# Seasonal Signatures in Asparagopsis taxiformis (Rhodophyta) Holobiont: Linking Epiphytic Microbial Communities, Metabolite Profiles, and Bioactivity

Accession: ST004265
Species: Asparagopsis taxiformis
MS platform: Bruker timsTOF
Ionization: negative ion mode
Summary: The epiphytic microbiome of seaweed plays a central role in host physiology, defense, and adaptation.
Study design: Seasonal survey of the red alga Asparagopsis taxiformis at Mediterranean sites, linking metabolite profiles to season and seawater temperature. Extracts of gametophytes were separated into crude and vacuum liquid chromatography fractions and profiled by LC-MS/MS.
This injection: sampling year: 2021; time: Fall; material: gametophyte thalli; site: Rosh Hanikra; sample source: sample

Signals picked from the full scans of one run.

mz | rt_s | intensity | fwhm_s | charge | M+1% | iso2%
350.8701 | 112 | 1.4e3 | 8 | - | - | -
322.8629 | 113 | 1.2e3 | 14 | - | - | -
198.9538 | 120 | 1.4e3 | 11 | - | - | -
434.8440 | 124 | 1.3e3 | 26 | - | - | -
308.8842 | 124 | 1.0e3 | 9 | - | - | -
116.9506 | 130 | 1.6e3 | 55 | - | - | -
134.9235 | 135 | 1.7e3 | 28 | - | - | -
322.8643 | 142 | 1.3e3 | 12 | - | - | -
428.8268 | 143 | 1.2e3 | 12 | - | - | -
162.9601 | 144 | 1.4e3 | 56 | - | - | -
346.8471 | 149 | 1.4e3 | 70 | - | - | -
134.9234 | 154 | 1.5e3 | 37 | - | - | -
434.8438 | 155 | 1.6e3 | 18 | - | - | -
350.8706 | 156 | 1.2e3 | 23 | - | - | -
235.9053 | 159 | 1.6e3 | 25 | - | - | -
322.8618 | 165 | 1.3e3 | 10 | - | - | -
204.9709 | 168 | 1.1e3 | 6 | - | - | -
198.9530 | 173 | 1.3e3 | 10 | - | - | -
116.9508 | 183 | 1.4e3 | 20 | - | - | -
140.9782 | 185 | 1.4e3 | 11 | - | - | -
204.9135 | 187 | 1.4e3 | 14 | - | - | -
308.8838 | 189 | 1.3e3 | 4 | - | - | -
235.9053 | 193 | 1.6e3 | 16 | - | - | -
500.8160 | 194 | 1.2e3 | 8 | - | - | -
142.9962 | 196 | 1.6e3 | 55 | - | - | -
134.9234 | 196 | 1.4e3 | 5 | - | - | -
308.8841 | 200 | 1.3e3 | 11 | - | - | -
310.8778 | 204 | 1.2e3 | 7 | - | - | -
270.9433 | 205 | 1.2e3 | 8 | - | - | -
346.8480 | 210 | 1.5e3 | 66 | - | - | -
174.9924 | 212 | 1.6e3 | 14 | - | - | -
264.9258 | 216 | 1.7e3 | 201 | - | - | -
134.9235 | 216 | 1.6e3 | 59 | - | - | -
246.9301 | 216 | 1.2e3 | 7 | - | - | -
270.9425 | 218 | 1.6e3 | 9 | - | - | -
235.9052 | 221 | 1.7e3 | 63 | - | - | -
174.9926 | 228 | 1.2e3 | 7 | - | - | -
246.9304 | 231 | 1.7e3 | 22 | - | - | -
308.8841 | 235 | 1.7e3 | 50 | - | - | -
410.8251 | 236 | 1.1e3 | 8 | - | - | -
138.0199 | 243 | 2.1e3 | 22 | - | - | -
452.8135 | 244 | 1.1e3 | 9 | - | - | -
410.8257 | 248 | 1.2e3 | 8 | - | - | -
361.8670 | 253 | 1.6e3 | 54 | - | - | -
116.9506 | 254 | 1.6e3 | 64 | - | - | -
364.8740 | 258 | 2.0e3 | 94 | - | - | -
417.8570 | 260 | 1.3e3 | 11 | - | - | -
450.8180 | 260 | 1.3e3 | 10 | - | - | -
344.8782 | 262 | 2.0e3 | 91 | - | - | -
262.9076 | 263 | 1.9e3 | 240 | - | - | -
397.8599 | 263 | 1.3e3 | 19 | - | - | -
246.9304 | 265 | 1.5e3 | 21 | - | - | -
410.8247 | 265 | 1.3e3 | 9 | - | - | -
134.9231 | 266 | 1.4e3 | 7 | - | - | -
172.8430 | 266 | 1.3e3 | 9 | - | - | -
182.9890 | 269 | 1.4e3 | 13 | - | - | -
352.8640 | 269 | 1.2e3 | 9 | - | - | -
311.8924 | 271 | 1.7e3 | 66 | - | - | -
450.8189 | 271 | 1.3e3 | 15 | - | - | -
235.9055 | 273 | 1.5e3 | 11 | - | - | -
306.8975 | 278 | 2.1e3 | 288 | - | - | -
201.0256 | 279 | 1.3e3 | 7 | - | - | -
612.7972 | 279 | 1.1e3 | 13 | - | - | -
181.1239 | 284 | 2.0e3 | 11 | - | - | -
157.1232 | 286 | 1.6e3 | 8 | - | - | -
352.8642 | 286 | 1.2e3 | 4 | - | - | -
417.8573 | 291 | 1.4e3 | 12 | - | - | -
264.9258 | 291 | 1.2e3 | 13 | - | - | -
195.1389 | 292 | 1.6e3 | 12 | - | - | -
136.0403 | 292 | 1.4e3 | 5 | - | - | -
228.1244 | 295 | 2.1e3 | 11 | - | - | -
116.9505 | 295 | 1.0e3 | 13 | - | - | -
114.9342 | 296 | 1.1e3 | 7 | - | - | -
172.8432 | 302 | 1.3e3 | 24 | - | - | -
184.9680 | 305 | 1.2e3 | 12 | - | - | -
416.8995 | 306 | 1.3e3 | 13 | - | - | -
352.8643 | 309 | 1.4e3 | 26 | - | - | -
512.9806 | 317 | 1.3e3 | 16 | - | - | -
372.6723 | 319 | 1.1e3 | 12 | - | - | -
407.0163 | 320 | 1.6e3 | 19 | - | - | -
315.1354 | 321 | 1.9e3 | 7 | - | - | -
241.0753 | 322 | 2.2e3 | 25 | - | - | -
546.1121 | 325 | 1.4e3 | 8 | - | - | -
546.1463 | 326 | 1.7e3 | 5 | - | - | -
165.1284 | 327 | 1.7e3 | 7 | - | - | -
311.1869 | 329 | 1.8e3 | 9 | - | - | -
262.9076 | 335 | 1.4e3 | 33 | - | - | -
172.8431 | 338 | 1.4e3 | 33 | - | - | -
287.2229 | 340 | 1.4e3 | 5 | - | - | -
144.9650 | 341 | 1.8e3 | 134 | - | - | -
540.8119 | 341 | 1.1e3 | 9 | - | - | -
417.8578 | 343 | 1.7e3 | 42 | - | - | -
364.8746 | 345 | 1.9e3 | 43 | - | - | -
255.2331 | 346 | 1.8e3 | 22 | - | - | -
325.1657 | 346 | 1.8e3 | 7 | - | - | -
249.1501 | 348 | 1.5e3 | 6 | - | - | -
265.1810 | 348 | 1.4e3 | 6 | - | - | -
416.8990 | 351 | 1.5e3 | 18 | - | - | -
161.1004 | 351 | 1.4e3 | 28 | - | - | -
102.0563 | 351 | 1.3e3 | 7 | - | - | -
166.9575 | 352 | 2.1e3 | 224 | - | - | -
458.8295 | 353 | 1.6e3 | 6 | - | - | -
344.8780 | 355 | 1.7e3 | 56 | - | - | -
291.8962 | 356 | 2.0e3 | 39 | - | - | -
397.8599 | 358 | 1.2e3 | 11 | - | - | -
347.8867 | 359 | 2.1e3 | 62 | - | - | -
311.8922 | 359 | 1.5e3 | 22 | - | - | -
379.2124 | 359 | 1.4e3 | 5 | - | - | -
376.9067 | 363 | 2.1e3 | 221 | - | - | -
204.9708 | 363 | 1.9e3 | 244 | - | - | -
245.1554 | 363 | 1.3e3 | 9 | - | - | -
363.2167 | 364 | 1.5e3 | 6 | - | - | -
367.8826 | 366 | 1.7e3 | 60 | - | - | -
308.1872 | 366 | 1.4e3 | 6 | - | - | -
295.1919 | 367 | 2.1e3 | 5 | - | - | -
184.9681 | 367 | 2.0e3 | 115 | - | - | -
311.2225 | 368 | 1.8e3 | 13 | - | - | -
255.2332 | 370 | 1.4e3 | 24 | - | - | -
352.8639 | 372 | 2.1e3 | 64 | - | - | -
253.1448 | 376 | 1.9e3 | 13 | - | - | -
114.9342 | 378 | 1.8e3 | 89 | - | - | -
291.8961 | 380 | 1.6e3 | 10 | - | - | -
416.8996 | 381 | 1.7e3 | 25 | - | - | -
333.2073 | 382 | 1.8e3 | 6 | - | - | -
483.1934 | 383 | 1.7e3 | 4 | - | - | -
443.2006 | 383 | 1.4e3 | 5 | - | - | -
286.8911 | 384 | 1.4e3 | 38 | - | - | -
246.9428 | 385 | 1.9e3 | 155 | - | - | -
522.8065 | 385 | 1.7e3 | 62 | - | - | -
361.2598 | 386 | 1.9e3 | 4 | - | - | -
546.8250 | 390 | 2.0e3 | 63 | - | - | -
255.1604 | 391 | 1.9e3 | 29 | - | - | -
244.8752 | 391 | 1.5e3 | 55 | - | - | -
257.1547 | 393 | 2.1e3 | 5 | - | - | -
310.9353 | 395 | 2.1e3 | 224 | - | - | -
467.0898 | 396 | 1.9e3 | 16 | - | - | -
465.0918 | 396 | 1.6e3 | 18 | - | - | -
429.1556 | 397 | 2.1e3 | 18 | - | - | -
423.1405 | 398 | 2.0e3 | 15 | - | - | -
403.1759 | 398 | 1.7e3 | 10 | - | - | -
283.1190 | 400 | 2.1e3 | 5 | - | - | -
236.1054 | 400 | 1.7e3 | 6 | - | - | -
235.1339 | 404 | 1.9e3 | 10 | - | - | -
522.8067 | 405 | 1.6e3 | 23 | - | - | -
295.2279 | 405 | 1.3e3 | 8 | - | - | -
214.9840 | 405 | 1.2e3 | 5 | - | - | -
394.8516 | 407 | 2.1e3 | 61 | - | - | -
546.8252 | 408 | 2.1e3 | 54 | - | - | -
718.3146 | 408 | 1.4e3 | 26 | - | - | -
267.1596 | 408 | 1.2e3 | 7 | - | - | -
288.8878 | 409 | 1.6e3 | 47 | - | - | -
151.1128 | 411 | 1.6e3 | 20 | - | - | -
351.1617 | 413 | 1.6e3 | 5 | - | - | -
457.1256 | 414 | 2.1e3 | 7 | - | - | -
235.1706 | 414 | 1.5e3 | 5 | - | - | -
217.0036 | 415 | 1.2e3 | 7 | - | - | -
237.1128 | 417 | 1.5e3 | 58 | - | - | -
347.8871 | 418 | 1.3e3 | 16 | - | - | -
434.8479 | 420 | 1.6e3 | 23 | - | - | -
257.1404 | 420 | 1.5e3 | 4 | - | - | -
416.8997 | 421 | 1.6e3 | 39 | - | - | -
144.9649 | 421 | 1.4e3 | 16 | - | - | -
181.1349 | 423 | 1.3e3 | 5 | - | - | -
134.9732 | 426 | 1.1e3 | 20 | - | - | -
253.1451 | 427 | 1.6e3 | 9 | - | - | -
471.1411 | 429 | 2.0e3 | 8 | - | - | -
483.2016 | 433 | 2.1e3 | 5 | - | - | -
138.9105 | 434 | 1.3e3 | 6 | - | - | -
335.2232 | 437 | 2.0e3 | 6 | - | - | -
321.2427 | 438 | 1.9e3 | 7 | - | - | -
383.2440 | 440 | 2.1e3 | 13 | - | - | -
469.2819 | 442 | 1.5e3 | 10 | - | - | -
485.1568 | 444 | 2.0e3 | 7 | - | - | -
367.1740 | 445 | 1.2e3 | 6 | - | - | -
244.8751 | 447 | 1.9e3 | 87 | - | - | -
363.2177 | 448 | 1.6e3 | 11 | - | - | -
455.0974 | 450 | 2.1e3 | 4 | - | - | -
263.1655 | 450 | 1.9e3 | 4 | - | - | -
357.2069 | 450 | 1.6e3 | 7 | - | - | -
457.0956 | 451 | 2.0e3 | 4 | - | - | -
337.2379 | 456 | 2.0e3 | 24 | - | - | -
439.1437 | 457 | 1.8e3 | 6 | - | - | -
383.1800 | 465 | 1.7e3 | 6 | - | - | -
118.9267 | 466 | 1.3e3 | 14 | - | - | -
487.1645 | 471 | 2.0e3 | 11 | - | - | -
392.8552 | 471 | 1.8e3 | 85 | - | - | -
451.1889 | 471 | 1.3e3 | 7 | - | - | -
485.1672 | 471 | 1.2e3 | 6 | - | - | -
376.9063 | 472 | 1.2e3 | 8 | - | - | -
154.9473 | 473 | 1.1e3 | 8 | - | - | -
310.9351 | 476 | 1.5e3 | 12 | - | - | -
367.1638 | 477 | 1.6e3 | 27 | - | - | -
219.1389 | 479 | 1.5e3 | 7 | - | - | -
288.8881 | 479 | 1.3e3 | 19 | - | - | -
118.9517 | 479 | 1.2e3 | 8 | - | - | -
144.9756 | 480 | 1.5e3 | 12 | - | - | -
144.9648 | 480 | 1.4e3 | 46 | - | - | -
511.2516 | 480 | 1.3e3 | 9 | - | - | -
419.1510 | 484 | 1.2e3 | 12 | - | - | -
611.2646 | 485 | 2.1e3 | 6 | - | - | -
